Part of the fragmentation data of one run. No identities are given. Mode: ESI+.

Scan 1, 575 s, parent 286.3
286.3:999; 284.3:86; 284.3:64; 270.1:59; 244.1:73; 232.9:63
224.2:63; 220.9:91; 205.1:100; 188.9:76; 128.4:68; 113.1:71

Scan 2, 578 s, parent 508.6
508.6:999; 508.4:105; 477.8:70; 475.3:128; 453.2:63; 437.2:60
401.0:70; 390.2:64; 374.9:60; 373.9:59; 369.9:60; 285.3:57
256.3:94; 255.9:63; 227.0:93; 219.1:56; 218.8:74; 122.1:71

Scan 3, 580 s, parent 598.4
598.4:999; 596.4:125; 595.9:168; 595.4:106; 588.4:81; 587.4:93
522.6:83; 496.6:83; 399.2:81; 362.9:87; 336.3:83; 302.2:98
297.3:79; 272.2:89; 256.9:93; 254.9:85; 227.0:142; 185.9:78

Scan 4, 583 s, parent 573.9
573.9:999; 573.8:519; 571.3:584; 534.4:506; 530.8:675; 515.3:545
504.8:558; 438.5:493; 421.1:519; 405.0:480; 347.8:597; 342.5:545
322.2:532; 316.6:856; 254.2:636; 167.9:506; 159.0:597; 91.1:636

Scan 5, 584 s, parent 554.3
554.4:999; 552.4:181; 552.4:120; 551.9:112; 551.4:171; 550.6:85
544.9:89; 543.9:99; 543.4:106; 524.4:83; 379.9:85; 354.9:83
288.9:95; 287.2:146; 266.0:85; 243.2:97; 226.9:91; 221.9:85

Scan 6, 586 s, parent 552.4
552.4:999; 552.3:904; 552.0:666; 550.6:650; 543.4:840; 518.7:793
486.3:698; 435.2:777; 420.9:729; 417.2:666; 312.3:777; 311.6:634
281.2:666; 266.0:634; 265.1:634; 239.1:761; 225.2:824; 184.9:666

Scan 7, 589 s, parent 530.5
530.5:916; 530.4:416; 528.4:510; 528.4:999; 523.3:395; 522.4:395
521.9:583; 521.4:562; 463.3:375; 431.2:448; 430.9:448; 364.4:375
351.2:562; 291.2:385; 277.2:395; 235.2:395; 226.9:468; 194.1:468

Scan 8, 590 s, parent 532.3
532.4:999; 530.5:82; 529.9:79; 529.8:72; 529.4:68; 529.4:100
521.9:70; 489.7:75; 466.3:82; 465.2:169; 453.8:120; 373.2:82
329.2:68; 316.8:68; 226.9:90; 213.1:84; 184.9:82; 127.8:72

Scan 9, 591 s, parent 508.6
508.6:999; 508.3:95; 506.6:81; 492.6:65; 467.2:87; 451.3:63
371.2:100; 270.3:68; 257.3:81; 256.3:75; 249.1:63; 242.3:63
238.9:68; 232.2:68; 226.3:72; 226.3:74; 218.9:68; 184.9:69

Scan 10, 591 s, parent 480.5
480.6:999; 480.3:91; 478.3:77; 461.3:81; 460.3:95; 453.1:79
439.8:85; 433.2:97; 388.6:83; 387.1:79; 381.3:87; 331.0:77
304.2:83; 256.3:79; 254.3:101; 239.1:79; 192.1:79; 159.0:79

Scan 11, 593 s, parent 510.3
510.6:80; 510.6:97; 510.3:583; 508.7:69; 508.6:999; 508.4:65
508.3:81; 508.3:79; 507.4:96; 451.4:59; 429.1:72; 373.2:81
351.2:68; 256.3:60; 256.3:60; 247.2:72; 227.0:111; 188.1:68

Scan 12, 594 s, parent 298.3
298.3:999; 298.2:52; 288.0:52; 261.2:45; 256.3:49; 231.0:64
185.9:45; 184.9:101

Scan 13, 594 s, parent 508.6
508.6:999; 507.1:79; 505.3:75; 474.3:70; 458.2:67; 373.1:75
372.3:73; 339.3:63; 284.3:66; 270.3:75; 259.3:66; 258.3:66
256.8:83; 235.1:72; 227.0:123; 214.6:72; 210.6:63; 145.1:91

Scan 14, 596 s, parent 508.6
508.6:999; 499.8:66; 492.6:115; 465.9:83; 438.6:63; 437.4:72
423.4:60; 365.1:60; 358.3:71; 351.2:83; 336.8:77; 311.3:75
291.2:61; 284.3:60; 256.3:94; 227.0:107; 215.1:60; 81.8:61

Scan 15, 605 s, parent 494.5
494.8:12; 494.6:999; 493.0:12; 492.6:39; 492.3:12; 491.4:10
491.3:17; 453.8:25; 394.7:13; 328.0:12; 317.0:15; 308.6:14
289.9:10; 271.3:17; 271.1:10; 242.3:28; 227.0:17; 159.0:11

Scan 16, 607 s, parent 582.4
582.4:999; 580.6:138; 580.5:61; 579.9:65; 579.3:65; 539.3:64
537.6:61; 536.6:57; 447.9:90; 442.9:96; 430.9:65; 379.9:93
362.9:71; 349.0:59; 301.2:57; 252.9:104; 241.9:59; 172.1:71

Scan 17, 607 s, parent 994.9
994.9:75; 925.2:57; 822.7:50; 690.0:52; 635.3:52; 524.6:100
523.6:368; 522.6:999; 483.3:52; 449.8:55; 413.3:67; 379.9:63
362.9:56; 329.3:56; 306.9:54; 226.9:156; 184.9:58; 159.0:81

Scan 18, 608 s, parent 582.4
582.5:87; 582.4:999; 580.4:71; 579.9:50; 579.4:69; 516.0:56
512.3:51; 442.9:81; 331.7:59; 308.9:73; 306.9:53; 302.2:52
260.9:50; 243.2:58; 227.0:57; 214.7:65; 108.1:51; 108.0:52

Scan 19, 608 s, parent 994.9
994.9:97; 549.4:40; 524.6:106; 523.6:430; 522.6:999; 518.4:46
388.9:48; 362.9:61

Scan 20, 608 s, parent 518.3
518.6:213; 518.3:195; 515.4:242; 474.3:295; 473.3:718; 451.4:199
418.3:263; 417.2:256; 362.2:178; 361.2:999; 351.6:199; 307.2:185
305.1:772; 249.1:249; 245.9:146; 244.8:160; 214.1:167; 129.1:156

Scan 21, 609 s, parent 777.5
777.7:104; 777.6:999; 770.9:98; 732.6:91; 721.0:102; 675.1:125
644.2:102; 629.8:111; 594.3:93; 522.6:98; 504.8:100; 495.3:175
458.8:98; 321.2:91; 305.2:93; 303.9:95; 288.9:95; 189.1:118

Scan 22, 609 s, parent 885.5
885.6:133; 592.3:69; 513.3:70; 512.3:73; 497.3:98; 496.3:268
495.6:203; 495.3:999; 494.6:399; 415.3:141; 414.3:65; 413.3:277
411.5:80; 410.5:125; 362.9:105; 301.1:116; 291.9:65; 227.0:73

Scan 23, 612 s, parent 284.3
284.3:999; 284.2:20; 282.3:18; 282.3:18; 282.2:19; 267.3:19
266.3:39; 262.1:17; 258.9:17; 224.8:19; 214.2:23; 199.0:18
197.6:18; 175.3:20; 166.9:19; 136.5:20; 106.0:17; 102.1:17

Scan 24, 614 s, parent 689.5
689.5:999; 689.4:126; 687.5:84; 687.5:111; 686.4:145; 624.7:97
608.9:109; 557.0:97; 540.3:86; 523.5:86; 406.3:82; 404.9:90
362.9:109; 267.1:84; 226.9:153; 201.0:134; 159.0:99; 157.1:92

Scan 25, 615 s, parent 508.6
508.8:42; 508.6:999; 508.3:40; 506.6:41; 506.3:38; 442.9:46
395.1:58; 386.0:40; 373.2:42; 352.8:40; 306.9:42; 285.3:38
267.0:44; 256.3:43; 256.3:48; 240.9:44; 219.2:50; 126.6:37

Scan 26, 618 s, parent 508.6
508.6:999; 508.3:42; 506.6:32; 505.4:27; 472.2:34; 467.8:27
446.3:26; 442.2:34; 374.9:27; 372.2:46; 256.3:38; 255.9:34
243.8:29; 227.0:30; 217.0:27; 173.0:26; 159.0:25; 121.0:27

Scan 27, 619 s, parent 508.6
508.6:999; 508.3:47; 507.0:41; 505.8:41; 489.3:45; 461.2:39
449.8:39; 441.8:39; 438.2:39; 371.2:64; 306.9:45; 284.3:41
282.3:46; 256.3:38; 242.9:42; 227.0:76; 160.0:39; 129.1:39

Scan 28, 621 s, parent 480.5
480.6:64; 480.5:999; 480.2:71; 478.3:54; 439.3:48; 436.4:47
411.2:55; 397.0:57; 371.2:52; 370.7:45; 350.3:45; 344.2:47
303.9:48; 270.3:48; 257.3:49; 243.0:47; 226.9:62; 142.9:54

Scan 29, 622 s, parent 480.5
480.5:999; 477.6:40; 460.4:50; 444.8:50; 444.3:43; 439.3:36
323.3:51; 282.3:55; 268.3:42; 267.8:51; 263.2:54; 257.3:61
245.1:45; 242.7:47; 242.3:43; 209.0:56; 185.9:41; 159.0:51

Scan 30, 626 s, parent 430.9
429.3:199; 429.2:77; 428.3:192; 347.3:85; 294.9:72; 229.0:75
228.0:115; 227.0:999; 215.0:67; 184.9:63; 165.1:62; 161.0:75
159.0:267; 157.1:63; 155.4:84; 136.1:84; 111.1:77; 95.5:72

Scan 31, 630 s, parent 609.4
607.4:405; 588.0:432; 576.9:594; 533.4:414; 517.7:414; 478.8:423
472.9:702; 362.9:450; 330.2:531; 272.2:459; 267.0:432; 252.9:423
243.2:486; 235.1:387; 227.0:999; 201.0:405; 201.0:504; 173.2:720

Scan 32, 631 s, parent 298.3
298.3:999; 275.0:79; 274.9:78; 266.3:57; 265.2:70; 258.3:62
256.2:59; 256.0:64; 252.2:76; 250.9:69; 231.5:54; 217.9:81
193.2:69; 184.9:217; 140.4:63; 113.0:67; 109.4:69; 103.2:54

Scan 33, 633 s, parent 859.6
859.6:128; 789.7:75; 522.6:80; 493.9:80; 444.3:75; 443.3:169
442.3:332; 441.3:999; 439.3:87; 362.9:79; 336.9:75; 307.2:87
291.7:90; 277.1:88; 247.2:95; 226.9:246; 159.0:74; 142.6:74

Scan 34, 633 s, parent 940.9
901.1:88; 525.6:119; 524.6:101; 523.6:485; 522.6:999; 520.6:95
516.1:83; 494.6:112; 467.0:83; 458.3:103; 432.4:92; 430.9:105
411.5:83; 372.2:83; 362.9:143; 277.1:97; 227.0:431; 129.5:88

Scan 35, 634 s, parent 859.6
859.6:59; 592.8:46; 561.5:43; 524.6:43; 523.6:101; 522.6:173
519.3:42; 443.3:40; 442.3:309; 441.3:999; 227.0:76

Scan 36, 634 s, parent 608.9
608.9:400; 607.4:384; 605.4:408; 604.2:416; 601.0:384; 590.0:408
312.2:400; 302.7:448; 283.3:576; 273.2:551; 272.7:431; 271.0:352
267.0:352; 237.1:440; 226.9:999; 215.1:384; 200.9:943; 173.1:424

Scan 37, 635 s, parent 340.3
340.5:38; 340.4:999; 340.2:144; 338.3:36; 338.2:39; 338.1:77
321.3:45; 298.3:41; 296.3:31; 254.2:36; 240.9:31; 233.8:52
224.9:34; 215.0:31; 205.0:33; 184.9:65; 109.1:35; 108.0:34

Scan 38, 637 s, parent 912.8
910.6:96; 909.6:96; 862.4:81; 756.3:79; 673.9:86; 560.5:115
505.8:86; 498.9:98; 496.6:220; 495.6:631; 494.6:999; 458.3:91
430.9:103; 373.2:93; 363.9:144; 329.3:108; 227.0:224; 159.0:103

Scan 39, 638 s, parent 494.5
494.6:999; 494.2:16; 492.6:46; 492.5:17; 492.4:22; 492.3:22
487.2:21; 471.8:17; 452.5:24; 448.5:17; 435.6:16; 313.2:17
266.7:17; 254.8:21; 227.0:127; 214.9:17; 184.9:20; 159.0:17

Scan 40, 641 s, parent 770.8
770.5:184; 714.5:100; 702.9:106; 636.9:93; 634.9:156; 566.9:153
499.9:112; 498.9:272; 441.3:125; 431.9:97; 430.9:177; 362.9:186
337.1:93; 333.8:112; 318.2:113; 227.0:999; 185.1:86; 159.0:257

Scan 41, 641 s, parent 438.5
438.5:999; 436.4:114; 435.3:100; 406.2:109; 372.2:134; 371.2:174
367.1:151; 356.4:134; 349.9:121; 346.8:116; 315.1:132; 309.2:121
268.9:102; 218.2:95; 202.0:123; 185.9:114; 173.0:95; 83.6:93

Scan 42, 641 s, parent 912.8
809.3:76; 790.9:70; 714.7:70; 609.8:69; 516.9:72; 496.6:123
495.6:302; 494.6:999; 492.6:75; 441.3:186; 430.9:88; 409.1:69
380.9:75; 242.9:67; 227.0:204; 225.4:91; 159.0:69; 138.6:88

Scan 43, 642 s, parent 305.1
305.3:78; 305.2:62; 305.2:999; 303.1:55; 303.1:130; 248.2:80
238.9:67; 235.1:62; 191.2:83; 151.9:66; 135.0:55; 129.3:66
129.1:80; 126.2:64

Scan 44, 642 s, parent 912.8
910.6:82; 874.4:63; 755.5:64; 744.9:60; 681.3:60; 496.7:71
496.6:78; 496.4:73; 495.6:119; 494.6:999; 441.3:74; 430.9:82
408.8:58; 271.0:64; 252.9:109; 227.0:268; 200.9:59; 159.0:104

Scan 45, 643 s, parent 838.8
838.9:120; 728.8:104; 702.9:477; 634.9:106; 634.9:277; 632.7:98
566.9:249; 563.3:128; 498.9:201; 441.3:211; 430.9:287; 421.1:100
287.1:110; 242.3:92; 227.9:102; 227.0:999; 187.2:92; 159.0:490

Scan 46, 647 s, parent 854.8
851.6:123; 554.9:48; 453.2:41; 442.9:74; 442.3:247; 441.3:999
439.6:40; 439.5:77; 438.5:297; 401.9:40; 362.9:52; 343.1:40
254.9:45; 228.0:47; 227.0:173; 211.5:51

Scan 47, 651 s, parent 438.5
438.8:23; 438.5:999; 438.2:33; 436.5:16; 424.7:26; 399.3:18
374.1:18; 373.5:18; 306.9:17; 301.2:16; 253.9:16; 243.3:29
242.3:19; 216.9:17; 214.3:51; 187.9:18; 186.9:19; 66.8:17

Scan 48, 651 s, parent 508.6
508.6:999; 508.3:60; 506.5:45; 442.3:58; 441.3:156; 421.0:46
382.2:35; 375.2:35; 373.2:37; 305.0:37; 284.3:45; 284.3:62
274.3:34; 256.3:62; 256.3:36; 226.9:51; 201.2:34; 184.9:38

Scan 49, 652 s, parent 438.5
438.5:999; 438.4:24; 436.2:21; 435.3:28; 424.2:20; 389.7:20
374.2:21; 371.2:50; 357.1:21; 353.3:21; 315.2:20; 279.2:21
261.1:20; 236.4:20; 227.0:24; 159.0:20; 154.1:18; 147.1:21

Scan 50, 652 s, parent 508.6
508.6:999; 508.4:31; 508.3:44; 506.6:47; 495.0:31; 492.5:32
442.3:40; 441.3:110; 407.1:32; 386.7:43; 371.2:44; 308.9:29
274.5:30; 257.3:31; 227.0:94; 188.1:34; 184.9:27; 145.9:31

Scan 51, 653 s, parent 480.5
480.6:34; 480.5:999; 478.3:33; 477.3:47; 452.4:36; 443.3:36
442.3:165; 441.3:232; 434.9:36; 434.4:43; 402.0:33; 391.9:33
294.0:35; 271.3:37; 257.4:35; 257.3:54; 227.0:78; 159.0:33

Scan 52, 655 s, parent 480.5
480.6:68; 480.5:999; 478.4:76; 477.4:47; 477.3:50; 447.1:56
442.3:100; 441.3:314; 413.7:47; 400.8:60; 347.3:50; 268.3:48
243.3:45; 242.3:46; 227.0:76; 154.2:55; 152.1:52; 141.2:49

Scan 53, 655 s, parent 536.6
536.7:112; 536.6:999; 534.6:111; 532.9:102; 471.8:89; 453.8:140
451.8:107; 408.8:100; 336.9:163; 290.8:94; 268.3:114; 263.1:87
227.0:100; 226.9:105; 215.1:91; 183.1:87; 139.1:94; 76.5:107

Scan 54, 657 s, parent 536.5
536.6:556; 536.6:999; 536.3:110; 534.6:131; 533.9:98; 533.6:136
533.4:108; 494.5:170; 471.8:98; 456.3:102; 441.3:144; 414.3:119
309.1:146; 284.3:123; 277.2:131; 266.0:112; 227.0:299; 159.0:112

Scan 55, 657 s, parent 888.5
888.7:72; 888.6:308; 886.6:187; 885.7:78; 885.6:247; 827.5:65
624.8:64; 475.2:64; 466.5:65; 457.3:65; 456.3:350; 455.3:999
449.2:64; 430.9:85; 362.9:118; 280.9:75; 227.0:191; 159.0:75

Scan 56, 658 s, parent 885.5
885.5:163; 881.7:46; 457.3:44; 456.3:182; 455.3:999; 431.9:58
420.9:49; 362.9:96; 227.0:67

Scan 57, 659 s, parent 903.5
903.6:861; 886.6:133; 871.5:133; 770.8:226; 663.3:306; 662.3:435
661.3:999; 660.3:133; 634.9:478; 592.3:156; 576.3:390; 575.3:968
516.2:404; 515.2:300; 473.2:244; 471.3:146; 228.0:209; 227.0:677

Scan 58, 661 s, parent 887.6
887.6:736; 885.6:125; 869.6:51; 855.6:51; 828.6:83; 827.6:60
591.3:70; 524.8:46; 522.6:47; 457.3:73; 456.3:323; 455.3:999
430.9:58; 364.9:47; 362.9:57; 329.2:62; 314.0:46; 227.0:117

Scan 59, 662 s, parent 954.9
951.4:77; 540.9:65; 524.6:63; 523.6:282; 522.6:999; 505.3:72
456.3:74; 430.9:178; 366.8:74; 362.9:77; 357.9:66; 352.9:83
350.1:62; 282.6:67; 249.0:66; 242.9:63; 227.0:333; 174.5:66

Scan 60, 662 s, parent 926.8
926.6:90; 683.3:83; 648.3:65; 597.3:65; 566.9:76; 508.6:93
508.3:65; 495.7:92; 495.6:294; 494.6:69; 494.6:999; 430.9:105
388.9:85; 362.9:103; 258.0:72; 242.9:65; 227.0:206; 159.0:99

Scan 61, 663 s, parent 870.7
867.6:163; 702.9:147; 635.9:134; 597.9:114; 566.9:167; 498.9:254
457.3:97; 456.3:128; 455.3:739; 441.3:460; 439.5:237; 438.5:999
430.9:171; 427.9:105; 362.9:182; 227.0:619; 216.9:95; 159.0:109

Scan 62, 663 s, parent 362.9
363.2:211; 362.7:151; 361.3:67; 361.2:150; 361.1:177; 360.3:67
322.2:81; 314.9:64; 265.4:77; 227.0:999; 163.1:63; 159.0:393
157.3:60; 157.0:58; 145.1:60; 122.1:64; 91.0:135; 68.7:69

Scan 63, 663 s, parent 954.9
951.5:58; 950.6:64; 808.3:63; 766.8:71; 724.7:63; 699.5:60
634.9:59; 622.3:55; 524.6:116; 523.6:222; 522.6:999; 515.9:55
505.3:95; 455.3:133; 420.9:86; 362.9:122; 238.9:68; 227.0:123

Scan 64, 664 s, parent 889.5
889.6:116; 887.6:673; 886.6:64; 885.6:58; 828.6:79; 827.5:54
593.3:51; 549.2:60; 547.3:49; 457.3:88; 456.3:441; 455.3:999
437.2:70; 253.1:54; 229.0:51; 227.0:122; 201.0:48; 159.0:63

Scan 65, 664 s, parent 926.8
926.5:91; 864.4:88; 860.8:86; 787.8:96; 684.3:113; 524.8:86
509.6:108; 497.3:73; 496.6:131; 495.6:444; 494.6:999; 492.4:85
362.9:106; 320.9:81; 266.0:83; 227.0:343; 212.1:76; 159.0:174

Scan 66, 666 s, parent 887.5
887.7:50; 887.6:999; 885.6:117; 870.6:59; 828.5:53; 593.3:64
592.3:55; 591.3:105; 576.3:47; 522.6:59; 494.6:57; 457.3:53
456.3:291; 455.3:790; 352.8:58; 234.9:45; 227.0:95; 159.0:64

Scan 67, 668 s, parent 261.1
261.1:999; 259.3:58; 259.2:79; 259.1:85; 180.0:53; 163.1:78
108.8:62; 64.4:87

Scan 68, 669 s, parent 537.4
537.6:170; 537.6:193; 537.5:999; 537.3:47; 503.8:46; 500.8:50
499.3:47; 494.5:170; 457.3:46; 454.2:46; 453.8:78; 438.5:47
399.3:44; 397.8:43; 284.3:74; 254.3:46; 227.0:47; 159.0:47

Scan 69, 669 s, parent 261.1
261.5:88; 261.2:57; 261.1:999; 260.8:61; 259.3:54; 245.9:66
215.1:59; 214.1:59; 189.0:78; 138.4:63; 83.6:101

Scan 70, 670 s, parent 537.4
537.6:101; 537.6:80; 537.5:999; 535.3:49; 534.6:36; 534.6:34
534.5:31; 533.8:28; 495.5:62; 494.5:46; 469.3:27; 456.3:39
336.9:29; 290.8:28; 284.3:26; 284.3:33; 266.0:47; 226.9:63

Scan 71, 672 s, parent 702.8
669.5:157; 659.3:97; 658.6:94; 634.9:124; 566.9:290; 499.9:90
498.9:182; 431.9:81; 430.9:999; 363.9:81; 362.9:614; 331.9:94
253.0:88; 227.0:583; 220.1:90; 173.1:113; 159.0:87; 159.0:497

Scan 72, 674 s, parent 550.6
550.6:125; 548.6:142; 506.6:63; 498.3:270; 497.3:999; 464.5:63
441.2:157; 439.3:60; 430.9:62; 414.8:72; 282.3:97; 266.3:62
256.3:86; 243.9:65; 235.1:69; 227.0:85; 159.0:60; 95.1:61

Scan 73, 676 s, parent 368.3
368.4:264; 368.4:999; 368.1:69; 366.1:130; 327.3:210; 326.3:717
321.9:61; 312.3:50; 310.3:52; 308.3:258; 299.3:50; 283.3:240
282.3:672; 276.2:68; 203.0:55; 201.1:64; 184.9:77; 70.8:65

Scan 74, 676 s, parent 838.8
768.3:91; 703.9:127; 702.9:278; 688.6:84; 634.9:150; 567.9:141
566.9:243; 498.9:135; 495.9:89; 431.0:87; 430.9:283; 367.2:80
362.9:412; 228.0:100; 227.1:87; 227.0:999; 159.0:213; 107.5:91

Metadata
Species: Cyanobacteria
Mass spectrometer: maXis
Preparation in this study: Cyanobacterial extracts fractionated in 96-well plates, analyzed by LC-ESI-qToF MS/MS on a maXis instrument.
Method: LC-ESI-qToF MS/MS, maXis
Study: Cyanobacteria
Accession: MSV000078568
